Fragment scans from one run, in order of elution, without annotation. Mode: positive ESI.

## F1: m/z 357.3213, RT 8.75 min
m/z (Th);Intensity
79.0541;7
81.0663;17
83.0854;12
91.0543;10
93.0682;25
95.0842;81
96.0869;6
97.0986;11
105.0674;11
107.0836;36
109.0995;100
110.0976;7
111.1143;9
119.0772;6
121.1003;44
123.1155;25
135.1176;32
149.1311;28
163.1458;7
177.1633;9
261.2575;14
279.2755;7

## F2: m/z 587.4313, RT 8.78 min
m/z (Th);Intensity
113.0579;55
116.9858;16
175.1478;17
187.0239;18
209.1200;96
218.1221;74
219.0182;21
223.1627;16
235.0678;18
301.2531;43
333.1716;44
333.2085;23
334.1784;21
335.1678;20
357.2063;32
361.2007;19
375.2169;100
376.2207;45
398.2542;53
399.2184;34
417.2312;39
435.2061;22

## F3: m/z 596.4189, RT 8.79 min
m/z (Th);Intensity
95.0494;17
113.0588;49
147.1170;18
169.0152;20
171.0318;17
173.0100;26
183.0284;31
187.0265;20
195.0316;22
197.0453;21
209.0449;18
235.0656;26
249.0772;21
301.2509;100
302.2561;20
319.2625;19
333.1706;96
334.1740;39
335.1647;33
373.1784;36
435.2015;52
436.2085;19

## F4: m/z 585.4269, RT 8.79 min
m/z (Th);Intensity
95.0471;7
113.0582;30
171.1155;9
173.0077;8
197.1219;10
209.1194;69
218.1242;75
219.0174;14
301.2537;25
333.1829;15
333.2029;16
357.2049;16
358.2115;8
361.2060;9
373.1833;8
375.2193;100
376.2170;12
398.2563;25
399.2169;20
417.2277;20
477.2438;8
558.0106;9

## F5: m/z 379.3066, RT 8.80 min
m/z (Th);Intensity
91.0532;9
93.0685;10
95.0477;50
95.0839;11
105.0690;10
107.0480;8
107.0843;9
109.0998;7
113.0585;100
114.0619;6
117.0681;5
119.0841;8
121.0640;5
121.0998;13
131.0841;11
133.1001;8
135.1153;14
136.0381;7
145.0997;9
147.1155;6
171.1159;5
219.2094;7

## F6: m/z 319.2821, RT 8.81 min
m/z (Th);Intensity
91.0524;10
93.0688;6
95.0475;31
95.0842;7
105.0689;12
107.0844;7
113.0584;100
114.0615;8
119.0829;5
121.0642;3
121.0983;5
129.0696;8
131.0852;7
133.0996;8
135.1159;8
145.1004;7
147.1131;5
153.0877;4
159.1158;6
161.1304;3
175.1454;4
185.1321;4

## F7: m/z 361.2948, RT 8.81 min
m/z (Th);Intensity
91.0521;19
93.0679;14
95.0479;100
95.0836;24
96.0507;8
105.0683;19
107.0480;25
107.0841;8
109.0992;8
117.0699;10
119.0825;12
121.0648;12
121.1001;8
131.0852;16
133.0996;12
135.0790;8
135.1152;10
143.0847;8
145.1005;12
171.1160;14
185.1313;10
199.1479;9

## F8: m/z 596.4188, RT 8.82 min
m/z (Th);Intensity
95.0487;17
113.0586;43
173.0101;18
181.0148;15
183.0302;21
187.0238;25
193.0519;16
195.0323;16
205.1583;15
221.0466;16
235.0640;17
237.0776;15
301.2509;100
302.2548;26
319.2617;19
333.1708;73
334.1756;23
335.1669;33
373.1811;32
375.1809;15
435.1996;35
437.1967;15

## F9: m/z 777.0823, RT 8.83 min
m/z (Th);Intensity
209.1183;4
218.1241;5
398.2561;12
398.7578;6
401.2637;100
402.2669;15

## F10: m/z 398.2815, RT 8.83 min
m/z (Th);Intensity
93.0678;13
95.0476;36
98.9738;16
105.0701;11
107.0824;15
113.0584;92
116.9853;22
121.0618;11
121.0999;16
125.0197;20
131.0823;11
134.9941;10
135.1166;16
139.0728;11
147.1155;13
177.0065;20
209.1182;20
333.2083;52
357.2074;25
361.2010;16
375.2183;100
376.2192;19

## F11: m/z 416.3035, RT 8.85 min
m/z (Th);Intensity
95.0844;18
108.0435;12
109.0997;17
123.1151;12
133.0986;11
134.0211;9
136.0381;100
152.0325;55
154.0486;36
161.1342;10
180.0276;15
204.0646;18
218.0776;31
222.0729;16
232.0952;18
236.0907;21
246.1125;19
250.1073;17
263.2336;8
264.1190;16
274.1440;8
278.1423;13

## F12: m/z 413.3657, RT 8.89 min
m/z (Th);Intensity
95.0847;20
108.0427;22
109.1009;11
119.0850;10
136.0379;100
151.0752;40
152.0335;64
154.0489;31
176.0692;9
177.0894;9
180.0310;14
191.1069;18
204.0632;22
218.0806;21
232.0953;15
236.0923;15
246.1122;13
250.1052;19
262.1082;9
264.1259;12
278.1353;13
306.1681;8

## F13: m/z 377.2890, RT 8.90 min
m/z (Th);Intensity
93.0685;21
95.0482;35
113.0574;80
119.0861;22
121.1007;100
123.1139;34
131.0005;23
132.0882;23
133.1021;26
143.0845;37
147.1126;20
157.0984;18
171.1170;23
177.1547;18
187.1436;24
189.1242;19
199.1492;18
219.2088;51
295.2606;35
301.2502;22
317.1485;21
331.2272;20

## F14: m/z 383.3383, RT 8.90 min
m/z (Th);Intensity
81.0682;15
91.0541;34
93.0691;51
95.0841;67
105.0702;40
107.0845;56
109.1007;88
119.0833;53
121.1003;100
123.1169;14
133.0993;46
135.1156;51
147.1171;39
149.1310;44
161.1323;21
163.1477;23
175.1484;20
189.1629;18
191.1774;24
287.2697;20
305.2824;20
323.2906;25

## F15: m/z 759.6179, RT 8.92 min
m/z (Th);Intensity
377.2643;100
378.2678;21
379.2728;3
405.2956;77
406.2986;19

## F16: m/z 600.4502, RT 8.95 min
m/z (Th);Intensity
119.0829;36
145.0982;28
147.0803;26
151.0747;28
157.0998;32
159.1171;34
165.0896;54
169.0987;29
171.1162;41
183.1144;27
195.1171;27
197.1317;37
203.1400;44
207.1356;23
209.1292;30
221.1523;100
223.1464;24
233.1527;32
255.1737;30
299.1956;33
303.1963;50
352.2395;62

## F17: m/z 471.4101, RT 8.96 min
m/z (Th);Intensity
81.0719;30
133.1054;38
135.1154;33
160.0375;68
178.0468;100
185.0269;36
194.0771;44
196.0584;78
469.3126;34

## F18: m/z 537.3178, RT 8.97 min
m/z (Th);Intensity
125.0006;10
155.0039;9
235.0358;6
339.2239;6
395.2138;7
422.2455;8
435.2494;9
436.2601;7
437.2679;29
438.2692;7
449.2291;8
449.2555;12
463.2530;18
465.2804;6
495.2702;7
508.2462;13
509.2913;100
510.2933;33
511.2954;6
521.2553;18
522.2614;15
523.2620;11

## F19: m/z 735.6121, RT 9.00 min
m/z (Th);Intensity
244.1518;3
376.2700;4
377.2636;30
378.2662;8
379.2790;100
380.2827;24

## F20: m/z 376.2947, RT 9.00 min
m/z (Th);Intensity
93.0679;6
95.0476;9
95.0851;6
112.0253;6
121.1005;12
130.0772;6
130.9993;27
139.1071;7
145.0989;7
149.0116;39
167.0214;20
187.0711;6
189.0249;6
223.0459;32
247.2407;7
321.2068;30
339.2202;100
340.2208;24
341.2242;9
357.2315;29
358.2255;6
361.2406;7

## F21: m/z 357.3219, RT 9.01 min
m/z (Th);Intensity
91.0522;28
93.0677;51
95.0847;61
97.0613;17
97.0985;10
107.0855;50
109.1000;42
111.0785;14
111.1157;16
121.1001;84
122.1037;9
135.1160;100
136.1176;10
139.1099;10
149.1320;33
163.1432;9
177.1631;13
247.2409;54
248.2433;13
265.2512;26
339.2898;26
340.2908;10

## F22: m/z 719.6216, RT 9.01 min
m/z (Th);Intensity
360.2734;3
363.2843;100
364.2889;22
377.2647;22
378.2656;6
379.2786;26
380.2818;6

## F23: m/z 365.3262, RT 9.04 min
m/z (Th);Intensity
79.0539;14
81.0688;23
91.0539;43
93.0689;52
95.0850;100
96.0893;9
105.0695;37
107.0855;48
109.1005;47
119.0850;25
121.1008;80
123.1162;14
133.1008;43
135.1177;56
147.1160;32
148.1227;9
149.1312;30
161.1316;15
175.1482;17
189.1634;8
205.1910;10
287.2664;11

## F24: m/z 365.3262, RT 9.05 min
m/z (Th);Intensity
79.0524;12
81.0677;22
91.0528;47
93.0678;65
95.0838;100
105.0685;46
107.0846;72
109.0998;59
119.0836;44
121.0998;84
123.1164;17
131.0836;7
133.1000;50
135.1152;56
137.1331;8
147.1156;31
149.1324;23
161.1312;18
163.1445;8
175.1475;16
191.1785;9
287.2710;9

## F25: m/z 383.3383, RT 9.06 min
m/z (Th);Intensity
81.0681;13
91.0537;37
93.0682;59
95.0843;81
105.0693;45
107.0846;68
109.1003;62
119.0849;40
121.1002;100
122.1040;9
123.1167;13
133.0998;43
135.1158;62
147.1159;37
149.1305;22
161.1312;30
163.1474;13
175.1469;22
177.1620;10
191.1780;10
205.1950;11
287.2718;11

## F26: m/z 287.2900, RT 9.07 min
m/z (Th);Intensity
91.0530;78
93.0681;54
94.0744;18
95.0843;50
105.0680;75
107.0840;69
109.1001;51
119.0839;84
121.1000;80
133.0995;80
135.1156;63
136.1185;16
147.1168;100
148.1208;19
149.1312;27
161.1311;80
163.1450;17
175.1464;58
189.1641;33
191.1791;33
203.1794;15
205.1918;36

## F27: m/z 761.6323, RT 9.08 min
m/z (Th);Intensity
377.2643;21
378.2668;5
379.2796;45
380.2836;11
405.2953;100
406.2985;27
407.3004;4

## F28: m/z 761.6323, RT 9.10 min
m/z (Th);Intensity
377.2651;48
378.2695;11
379.2805;35
380.2846;8
402.2685;4
405.2956;100
406.2994;25
407.3022;3

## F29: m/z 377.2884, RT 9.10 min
m/z (Th);Intensity
79.0542;18
91.0487;20
95.0462;35
95.0859;59
107.0856;23
109.1013;34
111.1130;19
113.0571;100
119.0836;22
121.0988;76
139.0706;28
145.0967;35
157.0999;21
164.1148;20
167.1061;22
171.1179;19
199.1481;21
203.1759;26
217.1905;21
238.2507;44
295.2607;36
351.2145;25

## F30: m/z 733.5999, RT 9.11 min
m/z (Th);Intensity
377.2640;100
378.2675;23
379.2788;30
380.2843;5

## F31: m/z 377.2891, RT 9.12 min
m/z (Th);Intensity
95.0885;56
105.0679;41
107.0882;69
109.0984;70
119.0834;82
121.1015;63
133.0978;39
135.1127;100
171.0045;42
183.0280;48
185.0104;46
189.0095;71
203.0257;38
210.0353;39
238.2516;38
241.0437;40
295.2566;44
319.2586;85
334.1611;40
335.1564;66
336.1656;52
351.1548;38

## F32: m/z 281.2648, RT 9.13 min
m/z (Th);Intensity
81.0682;38
91.0527;47
93.0674;52
95.0840;89
96.0862;14
97.0631;19
105.0689;91
107.0842;62
109.0999;100
119.0836;84
121.0993;52
123.1149;23
133.0997;90
135.1172;44
137.0967;15
147.1169;60
149.1324;15
161.1330;57
163.1472;20
175.1486;29
189.1601;23
245.2243;30

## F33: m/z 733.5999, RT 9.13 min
m/z (Th);Intensity
319.2597;6
377.2645;100
378.2677;22
379.2791;21
380.2810;5

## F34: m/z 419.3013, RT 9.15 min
m/z (Th);Intensity
107.0848;11
123.0430;13
132.0867;9
136.0388;25
137.0400;14
140.0719;9
152.0320;12
154.0486;13
161.1315;9
165.0868;13
192.9057;10
204.0668;18
225.0365;12
295.1437;12
340.1630;9
359.0327;10
359.2561;100
360.2593;15
379.1585;10
416.3102;15
417.2596;17
417.3205;36

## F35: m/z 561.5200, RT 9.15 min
m/z (Th);Intensity
95.0844;39
97.0997;26
109.1008;45
111.1160;25
119.0846;25
121.0995;26
123.1161;27
133.0997;43
135.1161;27
137.1313;23
147.1163;52
149.1316;28
151.1111;21
161.1318;43
163.1466;27
165.1266;21
175.1469;42
179.1418;28
189.1629;32
245.2248;100
263.2357;81
543.4743;24

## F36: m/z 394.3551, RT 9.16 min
m/z (Th);Intensity
81.0673;8
86.0957;51
87.0984;5
91.0519;6
93.0691;16
95.0840;24
105.0692;19
107.0858;11
109.1008;11
119.0851;11
121.1003;13
123.1155;7
132.1009;100
133.1006;29
135.1160;17
147.1158;12
149.1292;6
161.1310;12
163.1494;5
175.1450;4
259.2430;7
263.2332;5

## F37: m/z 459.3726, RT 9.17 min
m/z (Th);Intensity
107.0861;4
109.0996;8
137.0972;5
149.0960;18
161.1311;4
163.1116;6
165.0903;100
166.0936;11
177.0898;18
179.1063;4
189.0923;5
189.1248;5
191.1073;11
199.1093;5
203.1076;6
203.1422;4
205.1214;21
206.1229;5
219.1393;8
231.1374;5
337.2072;5
413.3386;6

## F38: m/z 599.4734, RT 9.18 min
m/z (Th);Intensity
221.1538;6
319.1922;17
320.1956;4
337.2045;100
338.2094;20
355.2149;11
360.2175;4

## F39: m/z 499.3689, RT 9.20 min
m/z (Th);Intensity
98.9878;62
103.0374;68
149.0575;51
165.0875;73
174.9865;48
175.1449;45
175.9749;59
204.9743;49
205.9861;55
229.1229;49
257.0541;51
262.0579;52
295.0573;68
309.0830;62
351.2021;99
383.1883;79
481.3042;53
497.2416;100
497.3737;68

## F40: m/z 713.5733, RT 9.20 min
m/z (Th);Intensity
95.0854;6
121.1033;6
135.1162;12
177.0519;26
209.0768;6
219.2069;5
247.2413;24
248.2410;6
265.2524;14
287.0781;6
339.2222;6
339.2895;12
340.2338;6
340.2909;7
354.2658;7
355.1815;7
357.2394;64
358.2453;12
359.2574;5
376.7701;5
379.2811;100
380.2879;28

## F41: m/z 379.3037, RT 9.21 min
m/z (Th);Intensity
121.0977;10
131.0014;21
137.0109;9
149.0102;20
159.1132;9
167.0217;12
207.0880;9
223.0479;10
245.1829;9
319.1909;10
321.2073;10
322.2155;22
335.8549;9
339.1823;16
339.2206;100
340.2248;50
343.2124;11
347.2788;9
357.2339;24
358.2365;21
361.1922;11
377.3159;9

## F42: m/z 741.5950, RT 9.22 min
m/z (Th);Intensity
135.1162;14
210.1266;19
245.0301;22
247.2412;21
259.0453;22
261.0425;12
265.2508;67
266.2536;15
273.0627;12
339.2877;52
340.2917;16
355.1927;22
379.2803;44
380.2831;32
381.2861;20
382.2888;11
388.2720;56
388.7732;16
411.2152;20
413.2162;100
414.2216;32
415.2139;46

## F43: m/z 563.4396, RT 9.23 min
m/z (Th);Intensity
104.1043;52
109.1015;18
149.1335;18
184.0724;100
210.1318;18
210.9904;19
231.0183;23
233.0130;22
235.0131;28
245.0322;47
247.2459;22
259.0467;49
265.2526;53
273.0607;32
339.2187;37
339.2889;54
354.1965;17
355.1954;50
377.2440;18
413.2177;45
414.2238;17
415.2170;32

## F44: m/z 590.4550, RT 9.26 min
m/z (Th);Intensity
98.9738;15
123.0785;10
134.9970;20
180.1191;11
189.1240;44
198.1276;13
199.0306;11
210.1268;39
219.0209;12
304.2748;11
335.2145;19
359.2226;100
360.2295;24
363.2138;10
370.2630;12
377.2355;94
378.2415;21
395.2119;10
400.2721;24
401.2313;47
402.2398;17
419.2464;22

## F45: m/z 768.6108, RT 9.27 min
m/z (Th);Intensity
210.1253;23
220.1139;7
303.2676;19
359.2233;19
370.2657;15
377.2341;17
387.2993;7
388.2730;8
389.2736;7
395.2090;10
400.2709;64
400.7731;37
401.2407;13
401.2755;12
402.2449;8
403.2799;100
404.2813;37
419.2430;17
437.2238;8
438.2267;7
765.5555;59
766.5570;53

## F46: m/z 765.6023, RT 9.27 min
m/z (Th);Intensity
210.1247;11
219.1311;5
303.2668;7
343.2603;4
359.2262;10
375.2026;3
377.2331;7
386.7841;3
387.3098;4
389.2647;3
400.2719;17
400.7702;11
401.2317;6
403.2798;100
404.2860;29
405.2842;6
419.2401;3
438.2287;3

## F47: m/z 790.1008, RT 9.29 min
m/z (Th);Intensity
135.1170;10
303.2666;100
304.2707;25
321.2780;19
335.1888;16
349.2030;16
375.1969;22
377.1957;11
395.2061;24
397.2025;15
403.2789;29
404.2828;42
405.2869;42
406.2907;19
409.2601;19
409.7624;12
410.2593;12
435.2054;12
437.2170;62
438.2239;26
439.2166;20
440.2180;11

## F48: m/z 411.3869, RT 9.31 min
m/z (Th);Intensity
95.0845;53
107.0851;42
109.1001;91
119.0846;47
121.0997;37
133.1012;48
135.1158;64
147.1160;63
149.1308;58
161.1319;83
163.1492;45
175.1474;99
177.1630;60
187.1464;43
189.1631;90
191.1797;56
201.1634;49
203.1786;100
215.1801;56
229.1941;33
243.2104;39
393.3495;33

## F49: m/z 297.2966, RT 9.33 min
m/z (Th);Intensity
81.0699;18
91.0541;18
93.0684;60
95.0848;64
97.0632;43
97.1003;29
107.0845;100
109.1001;42
111.0797;29
111.1144;16
121.1000;81
123.1149;10
125.0947;13
135.1159;76
139.1112;19
149.1325;57
153.1266;19
163.1464;22
177.1624;22
191.1779;17
247.2397;24
265.2520;20

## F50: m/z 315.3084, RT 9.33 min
m/z (Th);Intensity
93.0680;41
95.0845;44
97.0639;37
97.0993;37
107.0849;51
109.1003;25
111.0804;31
111.1154;20
121.1001;100
123.1151;17
135.1171;99
137.1348;14
139.1108;25
149.1318;68
150.1370;15
163.1456;46
177.1636;21
181.1589;16
191.1783;14
205.1996;14
247.2414;54
265.2510;43

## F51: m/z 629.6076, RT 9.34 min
m/z (Th);Intensity
97.1005;4
109.0996;5
121.1000;8
125.0950;5
135.1158;15
139.1111;5
149.1316;14
151.1474;4
153.1262;6
163.1475;9
177.1626;8
181.1585;5
191.1790;7
195.1731;4
205.1953;4
209.1895;4
247.2408;78
248.2444;15
265.2519;81
266.2545;16
297.2776;100
298.2805;20

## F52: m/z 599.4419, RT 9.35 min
m/z (Th);Intensity
95.0845;12
135.1156;12
181.0510;16
183.0332;16
187.0251;15
195.0304;14
197.0461;12
199.0235;13
201.0401;15
269.0307;13
283.0480;16
303.2667;42
321.2779;100
322.2804;24
335.1868;15
374.2005;15
375.1980;24
395.2063;17
437.2184;52
438.2212;24
439.2149;24
440.2170;12

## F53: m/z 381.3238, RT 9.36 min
m/z (Th);Intensity
91.0528;35
93.0682;33
95.0847;51
105.0681;36
107.0843;36
109.0995;45
113.0589;29
117.0695;17
119.0845;32
121.0999;100
131.0845;44
133.0997;36
135.1154;36
145.1006;44
147.1168;24
159.1173;34
173.1323;28
187.1475;16
247.2412;23
285.2555;48
303.2673;22
321.2763;21

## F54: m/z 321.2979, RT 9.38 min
m/z (Th);Intensity
81.0690;22
91.0530;62
93.0694;38
95.0475;26
95.0840;100
105.0678;50
107.0850;52
109.1004;51
113.0590;60
117.0686;15
119.0849;30
121.0979;32
123.0801;13
131.0847;32
133.1017;38
135.1159;32
145.0996;34
147.1168;17
149.0929;16
149.1322;17
159.1143;19
203.1766;13

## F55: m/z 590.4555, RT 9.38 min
m/z (Th);Intensity
113.0589;9
147.1164;7
189.1205;10
191.0228;7
198.1286;7
210.1266;100
211.1293;8
219.0177;18
219.1318;54
303.2682;9
321.2777;41
335.2235;16
359.2244;88
360.2268;17
377.2347;96
378.2380;22
400.2718;39
400.7758;17
401.2337;45
402.2385;12
419.2437;27
420.2468;8

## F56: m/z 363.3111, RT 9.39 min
m/z (Th);Intensity
91.0539;44
93.0703;32
95.0843;32
105.0688;42
107.0844;30
109.0985;16
117.0678;30
119.0844;32
121.1004;100
131.0852;95
133.0999;19
135.0811;20
135.1161;40
145.1000;67
147.1151;31
149.1303;16
159.1158;72
161.1309;16
173.1311;34
187.1454;26
247.2416;29
285.2561;69

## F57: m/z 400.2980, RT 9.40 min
m/z (Th);Intensity
91.0537;18
95.0849;24
98.9734;20
107.0878;13
109.1004;16
113.0586;11
119.0825;15
121.0997;15
125.0188;12
131.0839;16
133.1002;21
134.9937;15
189.1216;22
210.1283;16
303.2657;16
321.2771;66
322.2812;14
335.2239;38
359.2251;80
360.2294;22
377.2350;100
378.2353;16

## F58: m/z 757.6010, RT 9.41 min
m/z (Th);Intensity
377.2650;26
378.2658;6
403.2805;100
404.2841;26
405.2902;3

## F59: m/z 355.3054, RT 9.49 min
m/z (Th);Intensity
95.0485;54
96.0520;4
113.0589;100
114.0626;7
119.0831;4
277.2510;40
278.2528;8
295.2613;20
296.2637;4

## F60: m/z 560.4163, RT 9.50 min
m/z (Th);Intensity
95.0488;12
113.0592;18
169.0168;4
171.0317;4
173.0099;12
181.0508;6
183.0312;12
185.0267;6
187.0253;9
189.0220;5
195.0692;6
197.0453;20
199.0401;7
201.0402;6
209.0830;9
211.0753;5
277.2507;100
278.2544;23
295.2603;23
309.1656;8
385.2020;5
411.1978;8

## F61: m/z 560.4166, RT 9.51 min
m/z (Th);Intensity
95.0476;8
113.0587;17
173.0096;13
175.0044;5
183.0314;12
187.0251;9
189.0200;4
195.0659;5
197.0465;16
199.0428;7
201.0403;8
209.0825;10
211.0738;5
277.2512;100
278.2547;20
295.2622;21
296.2650;4
309.1717;9
367.1906;4
385.2036;5
399.1976;4
411.2021;7

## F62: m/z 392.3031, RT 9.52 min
m/z (Th);Intensity
95.0842;3
108.0435;19
110.0595;9
136.0380;100
137.0416;6
138.0539;3
154.0491;10
239.2359;4
348.2902;4
374.2672;15
375.2733;3

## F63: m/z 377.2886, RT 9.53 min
m/z (Th);Intensity
83.0825;8
91.0504;8
93.0683;9
95.0499;26
95.0854;20
105.0681;14
113.0589;100
119.0848;13
121.1012;9
123.1138;11
125.0234;14
131.0859;14
133.0995;8
145.0996;9
147.1182;9
149.1327;16
163.1484;10
173.1359;8
203.1430;11
295.2605;42
317.2429;15
351.2186;14

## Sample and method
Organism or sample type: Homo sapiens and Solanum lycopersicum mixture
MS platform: maXis
Preparation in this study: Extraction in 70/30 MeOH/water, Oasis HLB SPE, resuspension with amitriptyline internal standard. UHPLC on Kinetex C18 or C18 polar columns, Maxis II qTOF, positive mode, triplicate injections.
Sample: extract: 70/30 methanol/water, SPE Oasis HLB; serum percent: 25; material: mixture of human serum (NIST SRM 1950), human fecal extracts and tomato seedling extract
Data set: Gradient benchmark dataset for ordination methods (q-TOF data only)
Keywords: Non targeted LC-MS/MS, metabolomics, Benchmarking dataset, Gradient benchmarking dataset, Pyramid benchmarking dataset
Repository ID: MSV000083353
